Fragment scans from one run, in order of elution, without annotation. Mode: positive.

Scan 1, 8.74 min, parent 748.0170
HIGH: m/z 115.0799; 117.0947; 157.1260; 175.1369; 233.1787; 389.2514; 433.2433; 447.2959; 505.3379; 744.8472; 745.1826; 745.5121
MID: m/z 99.0850; 103.0424; 108.0905; 133.0906; 157.1084; 186.1284; 215.1559; 375.2021; 491.2887; 549.3213; 563.3749; 607.3656; 665.4080; 723.4514; 744.4985; 745.8538

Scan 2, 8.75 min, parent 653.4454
HIGH: m/z 117.0949; 447.2955
MID: m/z 87.0476; 89.0648; 99.0843; 103.0433; 115.0798; 133.0896; 157.1274; 166.0944; 175.1368; 177.1171; 188.1086; 233.1774; 389.2535; 477.3057; 503.3201; 505.3402; 525.2869; 563.3774; 564.3513; 583.3343; 595.4039; 621.4219; 641.3753; 650.0767; 650.4203; 651.4153

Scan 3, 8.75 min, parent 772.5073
HIGH: m/z 772.5079
LOW: m/z 87.0497; 99.0845; 103.0435; 115.0792; 117.0951; 157.1084; 157.1250; 175.1380; 186.1274; 233.1783; 313.2037; 361.1852; 371.2462; 389.2535; 419.2274; 447.2915; 448.2998; 477.2682; 505.3373; 535.3117; 563.3804; 593.3571; 621.4167; 651.3915; 709.4320; 710.4397; 767.4799

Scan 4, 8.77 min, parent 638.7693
HIGH: m/z 117.0952; 133.0895; 175.1369; 389.2530; 447.2917; 563.3777
MID: m/z 99.0843; 108.0916; 115.0795; 144.0818; 157.1276; 166.0938; 177.1159; 188.1046; 233.1789; 313.2029; 331.2148; 455.2755; 481.2640; 505.3392; 506.3419; 539.3066; 549.3468; 597.3469; 621.4200; 635.4172; 635.7272; 636.0837

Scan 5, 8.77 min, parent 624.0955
HIGH: m/z 117.0947; 505.3337; 621.0721; 621.4091; 622.0338
MID: m/z 87.0479; 89.0647; 99.0861; 115.0806; 133.0910; 144.0809; 157.1238; 175.1370; 177.1161; 233.1771; 313.1992; 389.2527; 405.2507; 433.2778; 447.2997; 463.2914; 549.3572; 563.3757; 564.3792; 579.3685; 607.3966; 609.3893; 620.7401

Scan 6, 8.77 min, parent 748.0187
HIGH: m/z 117.0944; 157.1265; 175.1367; 389.2532; 744.5083; 744.8441; 745.1772; 745.5164
MID: m/z 87.0491; 99.0846; 103.0438; 108.0904; 115.0795; 186.1289; 233.1790; 313.2007; 375.2000; 433.2444; 447.2974; 491.2863; 505.3389; 549.3300; 607.3736; 665.4104; 723.4514; 744.0089; 745.0132; 745.8591

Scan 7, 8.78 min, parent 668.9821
HIGH: m/z 117.0949; 175.1366; 389.2543; 447.2929; 505.3370; 563.3801; 621.4199
MID: m/z 87.0497; 99.0840; 115.0794; 157.1084; 157.1239; 186.1281; 215.1499; 233.1796; 255.1618; 313.2008; 331.2126; 371.2433; 390.2580; 429.2848; 448.2971; 506.3373; 561.3665; 564.3820; 619.4026; 622.4175; 665.4266

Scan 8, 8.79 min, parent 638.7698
HIGH: m/z 117.0957; 133.0898; 175.1369; 447.2956; 505.3366
MID: m/z 89.0642; 99.0862; 115.0792; 144.0820; 157.1265; 177.1160; 233.1785; 313.2024; 331.2171; 371.2459; 389.2529; 390.2601; 426.2519; 481.2617; 484.2991; 506.3451; 539.3060; 563.3766; 597.3431; 621.4116; 635.0829; 635.7457

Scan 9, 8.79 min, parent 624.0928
HIGH: m/z 117.0953; 133.0895; 389.2524; 447.2940; 505.3358; 563.3732; 611.3688; 621.4122; 622.0314
MID: m/z 87.0481; 89.0653; 99.0849; 115.0785; 157.1288; 175.1360; 177.1181; 233.1781; 313.2009; 331.2128; 371.2426; 433.2744; 462.2815; 487.3228; 495.2754; 520.3188; 549.3433; 553.3243; 620.7437

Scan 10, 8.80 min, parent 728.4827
HIGH: m/z 728.4835
LOW: m/z 81.0361; 99.0852; 115.0782; 117.0576; 117.0951; 157.1082; 157.1248; 175.1368; 186.1289; 215.1551; 233.1759; 313.2008; 331.2134; 389.2168; 389.2514; 390.2568; 447.2604; 447.2937; 505.3016; 505.3363; 563.3427; 621.3844; 679.4251; 699.4816; 699.9860; 703.4576; 703.7982

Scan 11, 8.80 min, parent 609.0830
HIGH: m/z 117.0950; 133.0897; 175.1384; 389.2512; 447.2948; 505.3359; 563.3802; 606.3947
MID: m/z 89.0641; 115.0805; 157.1276; 177.1166; 186.1274; 233.1774; 313.2014; 371.2442; 393.2143; 407.1976; 411.2480; 433.2794; 451.2535; 477.2914; 509.2929; 545.3691; 585.3896; 606.0647; 606.7303; 607.3887

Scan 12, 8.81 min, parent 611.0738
HIGH: m/z 611.0696
MID: m/z 117.0956; 389.2528
LOW: m/z 87.0493; 89.0650; 99.0838; 115.0804; 133.0901; 157.1084; 175.1362; 177.1153; 313.2019; 331.2117; 382.2297; 393.2117; 411.2475; 440.2675; 447.2945; 498.3140; 505.3297; 509.2965; 563.3798; 567.3347; 608.0403; 608.3847; 608.7228; 609.0393; 609.3787

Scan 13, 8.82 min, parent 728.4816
HIGH: m/z 728.4824
LOW: m/z 87.0479; 99.0848; 115.0778; 117.0573; 117.0951; 133.0902; 157.1073; 157.1259; 175.1368; 186.1275; 233.1788; 313.2012; 331.2147; 389.2229; 389.2524; 447.2653; 447.2889; 505.3071; 505.3288; 563.3453; 564.3540; 621.3893; 679.4241; 699.4818; 699.9773; 703.4590; 703.7957

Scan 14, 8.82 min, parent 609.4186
HIGH: m/z 117.0949; 175.1367; 389.2534; 447.2927; 505.3322
MID: m/z 87.0486; 89.0661; 99.0859; 115.0808; 133.0888; 157.1262; 166.0960; 233.1770; 313.2011; 331.2114; 371.2430; 390.2592; 393.2125; 411.2491; 440.2695; 451.2556; 469.2946; 506.3406; 509.2969; 563.3767; 567.3317; 606.0695; 606.3954

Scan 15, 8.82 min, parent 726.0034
HIGH: m/z 117.0952; 175.1389; 447.2593; 722.4951
MID: m/z 81.0363; 87.0490; 99.0832; 108.0901; 117.0601; 157.1086; 157.1254; 186.1299; 233.1783; 313.2032; 331.2112; 389.2189; 389.2540; 447.2956; 505.3087; 505.3319; 563.3448; 621.3847; 679.4305; 699.4858; 699.9789; 703.4612; 703.7971; 723.1343

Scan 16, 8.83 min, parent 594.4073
HIGH: m/z 117.0965; 133.0894; 175.1364; 389.2556; 447.2917; 505.3338; 563.3749; 591.3898; 591.7166
MID: m/z 89.0652; 99.0866; 157.1258; 233.1788; 313.2017; 349.1866; 371.2429; 390.2526; 407.2235; 465.2670; 506.3427; 523.3057; 534.3416; 549.3599; 565.3578; 581.3550; 592.0504; 592.3893

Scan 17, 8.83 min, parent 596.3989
HIGH: m/z 596.3929
MID: m/z 389.2513; 447.2959
LOW: m/z 87.0482; 115.0793; 117.0949; 133.0907; 157.1266; 175.1378; 177.1162; 233.1771; 313.1999; 331.2119; 349.1841; 363.1658; 371.2421; 418.2590; 448.2988; 476.2962; 505.3291; 505.8196; 506.3418; 523.3118; 563.3765; 581.3535; 593.3682; 593.7073; 594.3649

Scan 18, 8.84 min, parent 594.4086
HIGH: m/z 117.0953; 175.1368; 389.2503; 447.2960; 505.3354
MID: m/z 99.0841; 115.0790; 133.0898; 157.1093; 157.1237; 177.1164; 233.1779; 313.2019; 331.2100; 349.1881; 371.2422; 407.2266; 418.2560; 448.2956; 506.3331; 523.3081; 563.3788; 581.3572; 582.3561; 591.0418; 591.3870; 591.7311; 592.3811

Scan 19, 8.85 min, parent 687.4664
HIGH: m/z 99.0845; 117.0944; 133.0889; 157.1253; 175.1361; 177.1160; 447.2950; 629.4249; 685.4632
MID: m/z 87.0487; 89.0642; 115.0797; 144.0821; 221.1419; 233.1776; 389.2507; 449.2743; 521.3281; 563.3789; 595.3669; 629.7521; 630.0955; 667.4286; 684.1082; 684.4491; 684.7814; 684.9671; 685.2143

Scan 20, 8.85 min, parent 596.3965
HIGH: m/z 596.3948
MID: m/z 389.2517; 447.2916; 505.3353
LOW: m/z 89.0658; 99.0844; 117.0949; 133.0906; 157.1253; 175.1366; 313.1993; 331.2092; 349.1835; 371.2402; 407.2278; 418.2608; 448.3003; 465.2682; 476.2950; 476.8039; 506.3393; 523.3111; 563.3686; 581.3524; 582.3533; 593.3832; 593.7024; 594.3716

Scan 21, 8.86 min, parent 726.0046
HIGH: m/z 722.4943
MID: m/z 99.0858; 108.0881; 115.0797; 117.0596; 117.0950; 157.1090; 157.1262; 175.1363; 186.1275; 233.1788; 331.2131; 389.2155; 389.2494; 447.2643; 447.2954; 505.3029; 505.3413; 563.3419; 621.3818; 679.4395; 699.4798; 703.7958; 704.1326; 721.9965; 722.9936; 723.5027
LOW: m/z 175.0993

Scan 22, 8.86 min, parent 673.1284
HIGH: m/z 670.4584; 670.9598
MID: m/z 669.9541; 671.4603
LOW: m/z 117.0943; 175.1372; 669.4459

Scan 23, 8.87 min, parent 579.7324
HIGH: m/z 117.0950; 175.1367; 389.2540; 447.2941; 505.3392
MID: m/z 87.0499; 89.0650; 99.0844; 115.0791; 133.0881; 157.1251; 233.1796; 305.1671; 313.2039; 331.2119; 363.2000; 371.2449; 396.2418; 448.2982; 454.2866; 537.3289; 563.3751; 576.7117; 577.0432; 577.3748

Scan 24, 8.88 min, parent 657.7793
HIGH: m/z 117.0944; 133.0902; 447.2965; 654.7613; 655.0950; 655.4317
MID: m/z 87.0493; 89.0640; 99.0846; 115.0800; 144.0816; 157.1268; 175.1364; 177.1179; 233.1783; 389.2503; 391.2321; 405.2491; 435.2592; 449.2741; 477.3047; 505.3369; 535.3462; 563.3773; 600.0643; 621.4136; 637.4158; 655.7640

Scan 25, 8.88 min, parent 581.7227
HIGH: m/z 581.7170
MID: m/z 299.1418; 389.2531; 447.2935
LOW: m/z 99.0853; 115.0792; 117.0959; 133.0908; 175.1367; 233.1774; 313.2021; 331.2109; 363.1989; 421.2425; 425.2652; 425.7676; 429.2841; 448.3000; 454.2855; 479.2860; 505.3372; 512.3239; 541.3509; 563.3749; 578.6991; 579.0242

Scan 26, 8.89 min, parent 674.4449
HIGH: m/z 670.9605; 674.4447
MID: m/z 133.0896; 671.4614; 671.9647
LOW: m/z 89.0646; 115.0792; 117.0944; 157.1270; 166.0943; 175.1373; 177.1162; 233.1789; 389.2549; 447.2956; 477.3062; 505.3390; 506.3128; 563.3809; 579.3683; 614.7484; 615.0845; 651.4304; 670.4637; 672.0912; 672.4078; 672.4599; 672.7367

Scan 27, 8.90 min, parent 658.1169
HIGH: m/z 115.0789; 117.0949; 133.0900; 175.1384; 655.0911
MID: m/z 87.0479; 89.0646; 99.0843; 144.0817; 157.1246; 166.0946; 177.1169; 233.1757; 305.1577; 313.2003; 389.2534; 391.2390; 393.2114; 447.2922; 463.2893; 477.3031; 505.3341; 563.3767; 579.3758; 637.4177; 651.4304; 654.7563; 655.4326

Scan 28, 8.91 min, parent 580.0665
HIGH: m/z 117.0939; 175.1368; 299.1400; 389.2532; 447.2959; 505.3340; 537.3255; 563.3796
MID: m/z 133.0886; 157.1066; 177.1156; 255.1593; 305.1589; 313.2006; 331.2116; 338.2005; 363.1984; 390.2582; 396.2451; 421.2411; 425.2630; 429.2883; 448.2951; 454.2847; 479.2869; 483.3082; 512.3251; 577.3735

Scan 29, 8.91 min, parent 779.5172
HIGH: m/z 779.5155
LOW: m/z 81.0354; 87.0492; 99.0852; 103.0436; 115.0796; 117.0948; 157.1080; 157.1252; 175.1361; 186.1285; 233.1777; 313.2007; 331.2113; 375.2015; 389.2520; 390.2534; 433.2410; 447.2925; 491.2803; 505.3366; 549.3248; 550.3295; 563.3798; 607.3696; 665.4121; 679.4561; 723.4518

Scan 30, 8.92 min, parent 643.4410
HIGH: m/z 117.0949; 640.0844; 640.4221; 640.7546
MID: m/z 87.0488; 89.0644; 99.0851; 115.0792; 133.0901; 157.1258; 175.1355; 177.1154; 233.1796; 371.2425; 389.2460; 391.2290; 447.2958; 449.2675; 463.2881; 505.3353; 507.3156; 537.3246; 563.3740; 579.3729; 621.4156; 639.3959; 641.0928; 641.4310

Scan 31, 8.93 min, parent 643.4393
HIGH: m/z 99.0840; 117.0944; 133.0905; 175.1358; 447.2923; 640.0878; 640.4199
MID: m/z 89.0642; 115.0798; 157.1264; 177.1169; 233.1788; 331.2126; 363.2001; 389.2464; 391.2324; 405.2480; 433.2737; 477.3073; 491.3070; 505.3343; 551.3356; 565.3533; 609.3792; 637.4136; 640.7521; 641.0890; 641.4383

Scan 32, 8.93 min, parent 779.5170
HIGH: m/z 779.5160
LOW: m/z 99.0840; 103.0428; 115.0805; 117.0946; 157.1075; 157.1262; 175.1364; 179.1019; 186.1267; 215.1497; 233.1792; 244.1722; 313.2027; 331.2109; 389.2512; 433.2446; 447.2949; 491.2878; 505.3327; 549.3358; 563.3724; 607.3656; 621.4169; 665.4086; 679.4570; 723.4500; 737.5011

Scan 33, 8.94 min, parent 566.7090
HIGH: m/z 566.7086
MID: m/z 389.2524; 447.2948
LOW: m/z 99.0859; 115.0803; 117.0953; 133.0902; 157.1261; 175.1364; 313.1940; 331.2105; 371.2359; 377.2116; 380.2520; 403.2469; 429.2842; 432.2657; 435.2624; 448.2950; 461.2924; 493.2997; 505.3377; 551.3375; 563.3810; 564.0257

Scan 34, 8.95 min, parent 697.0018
HIGH: m/z 117.0956; 175.1367; 389.2528; 447.2957; 505.3358; 563.3795
MID: m/z 87.0481; 99.0845; 108.0899; 115.0796; 133.0891; 157.1080; 157.1258; 186.1287; 233.1778; 291.2186; 313.2016; 331.2116; 371.2425; 390.2563; 448.2971; 506.3373; 564.3840; 621.4176; 622.4261; 679.4620; 680.4640; 693.7892

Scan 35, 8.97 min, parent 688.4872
HIGH: m/z 117.0950; 175.1362; 233.1796; 389.2534; 447.2953; 505.3371; 563.3786
MID: m/z 87.0484; 99.0848; 108.0903; 115.0787; 133.0897; 157.1261; 177.1158; 186.1283; 291.2155; 313.2022; 331.2102; 371.2408; 390.2576; 448.2986; 506.3368; 564.3832; 621.4178; 679.4622; 684.9634; 685.1047; 685.4618

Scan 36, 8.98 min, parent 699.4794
HIGH: m/z 699.4792
LOW: m/z 87.0491; 99.0847; 115.0792; 117.0947; 157.1093; 157.1250; 175.1365; 186.1278; 233.1776; 313.2019; 331.2120; 371.2404; 389.2534; 390.2579; 429.2853; 445.2793; 447.2952; 448.3004; 503.3217; 505.3347; 506.3397; 563.3771; 564.3852; 621.4210; 622.4227; 679.4601; 680.4661

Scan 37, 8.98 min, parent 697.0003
HIGH: m/z 117.0948; 175.1366; 389.2520; 447.2938; 505.3356; 693.4555; 693.7892; 694.1265
MID: m/z 87.0480; 99.0849; 108.0884; 115.0797; 157.1082; 157.1264; 186.1281; 233.1783; 313.2011; 331.2106; 371.2412; 448.2959; 506.3383; 563.3807; 564.3765; 621.4178; 622.4262; 679.4631; 694.4620; 694.7947

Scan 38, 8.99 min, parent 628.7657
HIGH: m/z 117.0950; 175.1354; 389.2546; 447.2949; 505.3358; 563.3736; 625.3857
MID: m/z 99.0848; 115.0800; 133.0906; 166.0925; 177.1174; 233.1778; 313.2009; 331.2078; 393.2114; 433.2754; 448.2979; 469.2908; 498.3118; 506.3377; 527.3356; 567.3373; 621.4206; 625.7406; 626.0753; 626.6793

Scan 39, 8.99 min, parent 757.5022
HIGH: m/z 757.5029
LOW: m/z 87.0491; 99.0851; 115.0797; 117.0594; 117.0953; 157.1071; 157.1241; 175.1373; 186.1290; 233.1777; 313.2029; 331.2127; 389.2206; 389.2526; 438.2890; 447.2915; 467.3136; 496.3352; 505.3013; 505.3323; 525.3526; 563.3488; 621.4151; 679.4272; 680.4384; 728.4971; 737.4868

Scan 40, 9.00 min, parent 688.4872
HIGH: m/z 117.0957; 175.1359; 389.2517; 447.2955
MID: m/z 87.0484; 89.0655; 99.0846; 115.0798; 133.0901; 157.1260; 177.1181; 233.1779; 313.2036; 331.2133; 371.2440; 390.2585; 405.2464; 503.3189; 505.3382; 506.3377; 563.3766; 621.4150; 622.4279; 623.4072; 653.4097; 679.4653; 680.4656; 685.2196

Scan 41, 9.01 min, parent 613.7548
HIGH: m/z 117.0944; 133.0889; 175.1365; 389.2517; 447.2926; 505.3365; 611.3919; 611.8893
MID: m/z 89.0636; 99.0852; 115.0789; 144.0810; 166.0950; 233.1785; 313.2018; 331.2075; 349.1830; 371.2436; 390.2553; 407.2271; 418.2663; 465.2675; 563.3781; 564.3813; 581.3499; 610.7299; 611.0684

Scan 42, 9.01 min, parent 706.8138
HIGH: m/z 117.0956; 175.1366; 177.1158
MID: m/z 87.0479; 89.0640; 99.0847; 115.0804; 133.0900; 144.0800; 233.1775; 389.2549; 391.2335; 396.2440; 447.2907; 491.3092; 551.3388; 595.3748; 637.4153; 653.4138; 669.4139; 670.4624; 670.9602; 683.4142; 699.0959; 699.4348; 703.4561; 703.7885; 704.1281

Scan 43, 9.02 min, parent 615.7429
HIGH: m/z 615.7418
MID: m/z 117.0948; 389.2530; 447.2935
LOW: m/z 87.0477; 99.0841; 115.0799; 133.0906; 157.1247; 175.1366; 177.1165; 186.1293; 233.1772; 313.1999; 331.2133; 349.1879; 407.2284; 429.2836; 433.2803; 448.2979; 476.2963; 505.3347; 534.3370; 563.3762; 581.3555; 612.7158; 613.0499; 613.3967

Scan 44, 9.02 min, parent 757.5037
HIGH: m/z 757.5033
LOW: m/z 99.0846; 108.0911; 115.0790; 117.0593; 117.0952; 157.1256; 175.1368; 186.1273; 233.1785; 313.2020; 331.2118; 389.2228; 389.2515; 438.2912; 447.2941; 448.2963; 467.3154; 496.3277; 496.8340; 505.3323; 563.3419; 563.3758; 564.3718; 621.4114; 679.4467; 728.5018; 737.4956

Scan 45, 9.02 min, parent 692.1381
HIGH: m/z 117.0950; 133.0897; 175.1361; 389.2507
MID: m/z 87.0489; 89.0639; 99.0855; 115.0801; 157.1267; 177.1173; 233.1776; 313.2025; 331.2118; 371.2424; 405.2462; 447.2960; 454.2845; 493.2990; 505.3364; 551.3431; 563.3797; 621.4202; 651.4225; 679.4647; 688.7811; 689.1176; 689.4467; 689.7870

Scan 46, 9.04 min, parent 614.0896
HIGH: m/z 117.0946; 389.2531; 447.2937; 505.3309; 611.3933
MID: m/z 87.0490; 89.0645; 115.0797; 133.0910; 144.0824; 175.1373; 177.1153; 233.1791; 313.2022; 331.2100; 349.1831; 371.2434; 407.2274; 448.2993; 465.2683; 476.2956; 523.3160; 563.3772; 581.3508; 610.7344; 611.0619; 611.8952; 612.3936

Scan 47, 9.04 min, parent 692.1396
HIGH: m/z 117.0948; 133.0903; 175.1369; 389.2529; 447.2947; 505.3360; 689.1180
MID: m/z 87.0489; 89.0643; 99.0840; 115.0803; 144.0811; 157.1267; 177.1167; 233.1792; 291.2233; 463.2938; 507.3234; 563.3749; 565.3516; 595.3696; 621.4177; 625.3810; 651.4266; 679.4643; 684.4250; 688.7819; 689.4497

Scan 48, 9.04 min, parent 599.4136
HIGH: m/z 117.0953; 175.1370; 389.2539; 447.2961; 505.3359; 563.3771; 596.3862
MID: m/z 87.0483; 89.0645; 115.0798; 133.0901; 157.1095; 157.1261; 177.1161; 186.1274; 233.1795; 305.1587; 313.2009; 331.2132; 363.2027; 371.2430; 421.2418; 448.2957; 479.2852; 519.3171; 537.3262; 595.3660; 596.0577

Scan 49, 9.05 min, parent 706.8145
HIGH: m/z 117.0952; 133.0909; 175.1364
MID: m/z 87.0482; 89.0643; 99.0843; 115.0793; 144.0811; 157.1261; 166.0947; 177.1158; 188.1099; 233.1776; 389.2482; 393.2146; 447.2916; 491.3138; 505.3407; 535.3467; 549.3585; 551.3405; 563.3776; 593.3965; 621.4130; 670.4554; 679.4606; 703.4586; 703.7884

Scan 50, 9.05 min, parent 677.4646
HIGH: m/z 117.0952; 133.0903; 175.1372; 674.1096; 674.4420
MID: m/z 87.0492; 89.0645; 99.0858; 115.0784; 144.0800; 157.1269; 177.1163; 233.1765; 389.2496; 391.2356; 419.2631; 421.2477; 507.3209; 535.3521; 565.3561; 579.3683; 609.3859; 637.4120; 639.3968; 667.4248; 674.2078; 674.7814; 675.1122

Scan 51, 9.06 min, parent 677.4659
HIGH: m/z 89.0642; 117.0956; 133.0901; 175.1375; 674.1100; 674.4448
MID: m/z 87.0482; 99.0842; 115.0802; 144.0820; 157.1265; 177.1159; 233.1783; 333.1941; 347.2072; 349.1872; 389.2498; 393.2122; 405.2462; 447.2957; 449.2751; 463.2906; 477.3058; 493.2993; 535.3460; 674.7741; 675.1064; 675.4414

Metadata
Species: Mus musculus
Mass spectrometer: impact
Sample: health: Chagas disease (infected); extract: 50% methanol; method: LC-MS C18 positive ESI, maXis Impact; infection phase: post; latitude and longitude as deposited: 32.84 N, 117.26 W; treatment: Trypanosoma cruzi infection (CL+Luc); material: feces; time: day 24 post-infection
